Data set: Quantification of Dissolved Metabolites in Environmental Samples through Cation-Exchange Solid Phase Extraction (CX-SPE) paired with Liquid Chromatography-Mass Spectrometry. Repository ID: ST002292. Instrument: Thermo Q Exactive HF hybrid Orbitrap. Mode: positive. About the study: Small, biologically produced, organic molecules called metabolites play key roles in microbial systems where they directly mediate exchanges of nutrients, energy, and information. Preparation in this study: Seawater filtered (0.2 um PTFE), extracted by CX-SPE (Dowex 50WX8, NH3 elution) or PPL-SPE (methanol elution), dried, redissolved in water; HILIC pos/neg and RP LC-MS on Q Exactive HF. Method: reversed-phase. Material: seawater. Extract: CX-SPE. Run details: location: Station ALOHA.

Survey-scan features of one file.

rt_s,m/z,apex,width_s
584,247.112,1.1e5,3
584,124.041,1.1e5,6
584,336.311,8.2e4,3
584,337.105,4.5e5,4
584,360.181,2.9e5,4
584,315.123,1.8e5,4
585,410.160,8.9e4,8
585,488.099,8.0e4,6
586,143.011,2.7e5,364
586,430.202,1.7e5,4
586,188.563,3.5e5,3
586,335.279,3.1e5,3
586,357.261,1.0e5,3
586,380.337,7.9e4,2
587,239.623,1.9e5,3
587,472.212,9.2e4,3
587,437.175,8.4e4,3
587,230.248,8.9e4,4
588,332.280,2.5e5,3
588,315.253,1.8e5,3
588,218.130,1.1e5,3
588,279.232,1.6e5,3
588,297.243,1.5e5,4
588,401.288,1.4e5,3
588,379.306,1.4e5,3
588,281.117,4.1e5,3
588,263.107,2.8e5,3
588,356.280,9.5e4,3
589,95.044,1.8e5,334
589,331.230,2.9e5,7
589,440.359,4.4e5,3
589,291.253,1.0e5,3
589,299.034,9.0e4,5
590,116.015,1.1e5,291
590,200.570,9.9e4,3
590,253.123,9.3e4,3
590,299.258,1.3e5,3
590,484.385,1.1e5,3
590,221.084,8.7e4,3
591,219.138,1.0e5,3
591,311.164,5.1e5,4
591,293.154,3.4e5,5
591,265.159,3.4e5,5
591,102.092,2.1e5,20
592,94.546,1.3e5,12
592,352.155,8.0e4,7
593,142.034,1.4e5,219
593,267.172,9.1e4,3
594,261.185,2.4e5,6
594,221.576,1.4e5,4
594,111.021,3.6e5,3
594,200.201,1.1e5,4
595,442.202,1.8e5,5
595,502.242,1.7e5,6
595,313.180,1.1e5,5
596,95.050,2.9e5,6
596,468.166,8.0e4,4
597,188.564,3.5e5,10
597,371.093,4.8e5,8
597,309.149,9.6e4,3
597,430.202,2.2e5,3
598,239.623,8.0e4,4
598,302.306,2.0e5,7
598,315.253,1.0e5,6
598,188.564,3.5e5,12
599,274.036,2.7e5,4
599,273.149,1.3e5,3
599,103.032,2.5e5,331
599,102.092,2.2e5,8
599,167.994,1.6e5,8
601,124.041,1.1e5,15
601,273.112,1.3e5,3
602,95.050,2.7e5,41
602,218.102,1.0e5,4
602,458.197,1.9e5,5
602,297.149,8.6e4,3
603,380.150,1.4e5,4
604,111.021,4.1e5,7
606,261.185,1.7e5,3
607,256.133,2.9e5,3
607,102.092,2.2e5,5
607,285.112,2.0e5,4
607,124.041,1.1e5,13
608,488.226,3.1e5,4
608,255.232,9.8e4,5
608,336.253,8.4e4,4
609,371.093,3.4e5,5
610,111.021,4.0e5,3
610,311.164,2.7e5,3
610,347.215,2.1e5,3
610,293.154,1.1e5,3
610,325.238,8.0e4,5
611,276.102,1.2e5,3
612,258.279,1.9e5,4
612,140.021,4.9e5,361
612,111.021,3.4e5,1
612,188.563,3.2e5,5
613,536.244,8.0e4,3
614,319.227,3.4e5,3
614,458.197,1.5e5,6
